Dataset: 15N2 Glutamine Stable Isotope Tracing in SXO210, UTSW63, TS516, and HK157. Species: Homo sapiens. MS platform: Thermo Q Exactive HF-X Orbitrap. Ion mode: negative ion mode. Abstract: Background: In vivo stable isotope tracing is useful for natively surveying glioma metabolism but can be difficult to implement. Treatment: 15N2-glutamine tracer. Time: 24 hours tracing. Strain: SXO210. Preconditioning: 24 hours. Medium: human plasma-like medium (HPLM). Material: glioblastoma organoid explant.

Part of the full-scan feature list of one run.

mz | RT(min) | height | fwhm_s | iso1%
236.918 | 10.47 | 6.5e4 | 44 | -
139.015 | 10.47 | 6.0e4 | 16 | -
197.958 | 10.47 | 5.9e4 | 62 | -
155.037 | 10.47 | 5.7e4 | 9 | -
106.041 | 10.51 | 7.0e5 | 7 | -
91.030 | 10.51 | 1.0e5 | 9 | -
83.025 | 10.53 | 4.0e5 | 7 | -
121.027 | 10.53 | 1.8e5 | 34 | -
138.028 | 10.53 | 5.9e4 | 43 | -
165.059 | 10.55 | 8.8e5 | 9 | 8
88.988 | 10.55 | 7.4e5 | 10 | -
303.083 | 10.55 | 2.9e5 | 9 | 12
210.972 | 10.55 | 1.1e5 | 12 | -
285.073 | 10.55 | 1.0e5 | 7 | -
203.056 | 10.55 | 9.6e4 | 9 | -
119.060 | 10.57 | 1.1e5 | 7 | -
288.949 | 10.59 | 2.3e5 | 13 | -
287.953 | 10.59 | 7.6e4 | 15 | -
366.927 | 10.59 | 5.6e4 | 12 | -
232.924 | 10.61 | 7.2e5 | 5 | -
200.986 | 10.61 | 5.0e5 | 9 | -
270.925 | 10.61 | 4.8e5 | 7 | -
118.942 | 10.61 | 3.4e5 | 9 | -
292.891 | 10.61 | 3.1e5 | 6 | -
272.883 | 10.61 | 2.8e5 | 14 | -
370.869 | 10.61 | 1.9e5 | 8 | -
210.008 | 10.61 | 1.6e5 | 9 | -
232.883 | 10.61 | 1.5e5 | 7 | -
401.050 | 10.61 | 1.5e5 | 3 | -
178.963 | 10.61 | 1.4e5 | 9 | -
330.892 | 10.61 | 1.4e5 | 6 | -
261.073 | 10.61 | 1.4e5 | 10 | -
119.011 | 10.61 | 1.3e5 | 37 | -
97.959 | 10.61 | 1.1e5 | 6 | -
218.944 | 10.61 | 7.8e4 | 10 | -
298.922 | 10.61 | 7.7e4 | 13 | -
253.914 | 10.61 | 7.1e4 | 5 | -
260.873 | 10.61 | 7.1e4 | 10 | -
282.948 | 10.61 | 6.4e4 | 14 | -
139.938 | 10.61 | 5.9e4 | 72 | -
252.915 | 10.62 | 7.4e5 | 6 | -
98.956 | 10.62 | 7.1e5 | 7 | -
194.927 | 10.62 | 5.8e5 | 6 | -
174.937 | 10.62 | 5.1e5 | 7 | -
216.909 | 10.62 | 3.8e5 | 7 | -
146.046 | 10.62 | 3.4e5 | 6 | -
348.903 | 10.62 | 2.3e5 | 6 | -
98.967 | 10.62 | 2.2e5 | 12 | -
389.051 | 10.62 | 1.1e5 | 5 | -
79.957 | 10.62 | 8.9e4 | 12 | -
254.911 | 10.62 | 8.7e4 | 5 | -
134.916 | 10.62 | 8.1e4 | 8 | -
241.980 | 10.62 | 7.1e4 | 8 | -
347.003 | 10.62 | 6.6e4 | 20 | -
165.058 | 10.64 | 8.4e5 | 7 | -
291.083 | 10.64 | 4.0e5 | 8 | -
88.041 | 10.64 | 1.7e5 | 8 | -
132.057 | 10.64 | 1.2e5 | 6 | -
276.847 | 10.64 | 1.0e5 | 9 | -
136.051 | 10.64 | 8.3e4 | 7 | -
238.891 | 10.64 | 7.8e4 | 7 | -
254.865 | 10.64 | 5.9e4 | 6 | -
350.860 | 10.64 | 5.4e4 | 12 | -
165.016 | 10.66 | 6.3e5 | 10 | -
200.945 | 10.66 | 2.0e5 | 13 | -
216.919 | 10.66 | 1.8e5 | 12 | -
194.937 | 10.66 | 8.2e4 | 10 | -
138.971 | 10.68 | 8.1e5 | 7 | 5
271.057 | 10.68 | 2.5e5 | 9 | -
604.070 | 10.68 | 7.2e4 | 10 | -
247.057 | 10.68 | 6.6e4 | 10 | -
120.057 | 10.68 | 6.4e4 | 12 | -
289.068 | 10.70 | 7.4e5 | 7 | 10
156.030 | 10.70 | 5.7e4 | 20 | -
164.981 | 10.72 | 4.0e5 | 6 | -
121.054 | 10.72 | 2.7e5 | 9 | -
77.040 | 10.72 | 1.7e5 | 27 | -
165.036 | 10.72 | 1.7e5 | 15 | -
310.902 | 10.72 | 1.6e5 | 5 | -
121.033 | 10.72 | 1.4e5 | 5 | -
134.047 | 10.72 | 7.0e4 | 20 | -
165.058 | 10.74 | 9.5e5 | 13 | -
165.008 | 10.74 | 1.5e5 | 6 | -
262.955 | 10.76 | 1.1e5 | 65 | -
147.030 | 10.76 | 8.4e4 | 13 | -
165.015 | 10.78 | 7.7e5 | 23 | -
155.004 | 10.78 | 1.6e5 | 6 | -
113.061 | 10.78 | 5.7e4 | 14 | -
165.040 | 10.80 | 1.0e5 | 6 | -
278.929 | 10.80 | 7.1e4 | 8 | -
260.976 | 10.80 | 5.6e4 | 17 | -
121.054 | 10.82 | 2.4e5 | 9 | -
225.251 | 10.82 | 1.4e5 | 13 | -
141.019 | 10.84 | 6.3e4 | 14 | -
165.059 | 10.86 | 7.6e5 | 3 | -
124.007 | 10.86 | 3.6e5 | 3 | -
146.046 | 10.86 | 3.0e5 | 5 | -
98.967 | 10.86 | 2.6e5 | 5 | -
210.931 | 10.86 | 1.8e5 | 41 | -
116.972 | 10.86 | 1.3e5 | 34 | -
160.061 | 10.86 | 1.1e5 | 7 | -
165.984 | 10.86 | 5.9e4 | 9 | -
121.005 | 10.88 | 1.9e5 | 15 | -
165.026 | 10.88 | 1.6e5 | 10 | -
119.011 | 10.88 | 1.3e5 | 14 | -
165.031 | 10.90 | 1.4e5 | 19 | -
115.015 | 10.90 | 6.6e4 | 22 | -
168.989 | 10.90 | 6.6e4 | 89 | -
220.887 | 10.90 | 6.5e4 | 27 | -
165.010 | 10.92 | 1.2e5 | 10 | -
124.004 | 10.92 | 7.1e4 | 35 | -
344.958 | 10.92 | 5.5e4 | 55 | -
280.957 | 10.92 | 5.4e4 | 13 | -
347.003 | 10.94 | 5.5e4 | 6 | -
83.025 | 10.95 | 7.8e5 | 5 | -
101.024 | 10.95 | 5.5e5 | 19 | -
78.959 | 10.95 | 4.1e5 | 33 | -
74.025 | 10.95 | 3.5e5 | 71 | -
91.030 | 10.95 | 1.9e5 | 20 | -
132.057 | 10.95 | 1.4e5 | 8 | -
93.009 | 10.95 | 8.6e4 | 15 | -
145.052 | 10.95 | 7.2e4 | 31 | -
338.984 | 10.97 | 8.3e4 | 29 | -
147.030 | 10.97 | 7.0e4 | 10 | -
155.004 | 10.99 | 1.9e5 | 8 | -
99.009 | 10.99 | 1.3e5 | 23 | -
165.027 | 11.01 | 2.2e5 | 10 | -
164.981 | 11.03 | 7.7e5 | 8 | -
166.063 | 11.03 | 6.1e4 | 21 | -
147.029 | 11.05 | 5.7e4 | 12 | -
121.038 | 11.07 | 6.6e4 | 30 | -
119.059 | 11.09 | 1.3e5 | 26 | -
107.036 | 11.09 | 1.2e5 | 13 | -
134.036 | 11.09 | 1.2e5 | 10 | -
107.025 | 11.09 | 8.5e4 | 12 | -
92.025 | 11.09 | 7.8e4 | 15 | -
165.027 | 11.11 | 1.5e5 | 15 | -
165.058 | 11.13 | 7.3e5 | 9 | -
164.979 | 11.13 | 6.7e5 | 9 | -
154.965 | 11.13 | 4.9e5 | 12 | -
292.891 | 11.13 | 1.4e5 | 9 | -
165.035 | 11.13 | 1.2e5 | 44 | -
326.188 | 11.13 | 5.7e4 | 9 | -
370.869 | 11.15 | 8.6e4 | 9 | -
254.961 | 11.15 | 8.1e4 | 41 | -
234.921 | 11.15 | 6.5e4 | 8 | -
234.976 | 11.15 | 5.7e4 | 21 | -
121.054 | 11.17 | 2.0e5 | 23 | -
132.057 | 11.17 | 1.3e5 | 6 | -
124.051 | 11.17 | 9.5e4 | 10 | -
110.036 | 11.17 | 9.0e4 | 7 | -
105.046 | 11.17 | 6.7e4 | 5 | -
120.057 | 11.17 | 5.7e4 | 15 | -
165.059 | 11.21 | 7.0e5 | 19 | -
232.924 | 11.21 | 5.8e5 | 35 | -
208.934 | 11.21 | 3.8e5 | 45 | -
166.054 | 11.21 | 3.7e5 | 29 | -
146.046 | 11.21 | 2.2e5 | 5 | -
155.004 | 11.21 | 1.6e5 | 27 | -
165.031 | 11.21 | 1.5e5 | 38 | -
165.002 | 11.21 | 1.3e5 | 17 | -
173.009 | 11.21 | 1.2e5 | 14 | -
84.009 | 11.21 | 1.1e5 | 7 | -
347.003 | 11.21 | 1.0e5 | 9 | -
148.051 | 11.21 | 1.0e5 | 9 | -
160.061 | 11.21 | 8.5e4 | 8 | -
113.035 | 11.21 | 8.3e4 | 8 | -
269.004 | 11.21 | 7.1e4 | 36 | -
135.031 | 11.21 | 6.9e4 | 9 | -
237.091 | 11.21 | 6.4e4 | 6 | -
386.033 | 11.23 | 1.1e5 | 10 | -
416.962 | 11.23 | 9.5e4 | 36 | -
155.947 | 11.23 | 6.5e4 | 17 | -
114.936 | 11.25 | 8.4e4 | 6 | -
165.010 | 11.27 | 1.0e5 | 14 | -
338.989 | 11.28 | 5.4e5 | 13 | 8
119.037 | 11.28 | 1.1e5 | 9 | -
131.082 | 11.30 | 1.3e5 | 17 | -
175.025 | 11.30 | 9.4e4 | 10 | -
360.971 | 11.30 | 9.0e4 | 9 | -
121.004 | 11.32 | 2.3e5 | 23 | -
225.251 | 11.32 | 1.4e5 | 23 | -
166.026 | 11.32 | 7.1e4 | 19 | -
236.870 | 11.34 | 2.9e5 | 12 | -
77.040 | 11.34 | 1.5e5 | 19 | -
107.025 | 11.34 | 7.3e4 | 21 | -
314.848 | 11.34 | 7.1e4 | 9 | -
317.848 | 11.34 | 6.9e4 | 10 | -
241.870 | 11.34 | 6.0e4 | 6 | -
240.871 | 11.36 | 8.9e5 | 10 | -
238.870 | 11.36 | 5.6e5 | 10 | -
237.871 | 11.36 | 5.2e5 | 10 | 5
234.872 | 11.36 | 4.8e5 | 9 | -
242.873 | 11.36 | 3.3e5 | 10 | -
159.894 | 11.36 | 3.3e5 | 10 | -
160.893 | 11.36 | 3.0e5 | 10 | -
158.893 | 11.36 | 1.7e5 | 10 | -
161.894 | 11.36 | 1.7e5 | 10 | -
316.847 | 11.36 | 1.5e5 | 12 | -
318.848 | 11.36 | 1.5e5 | 10 | -
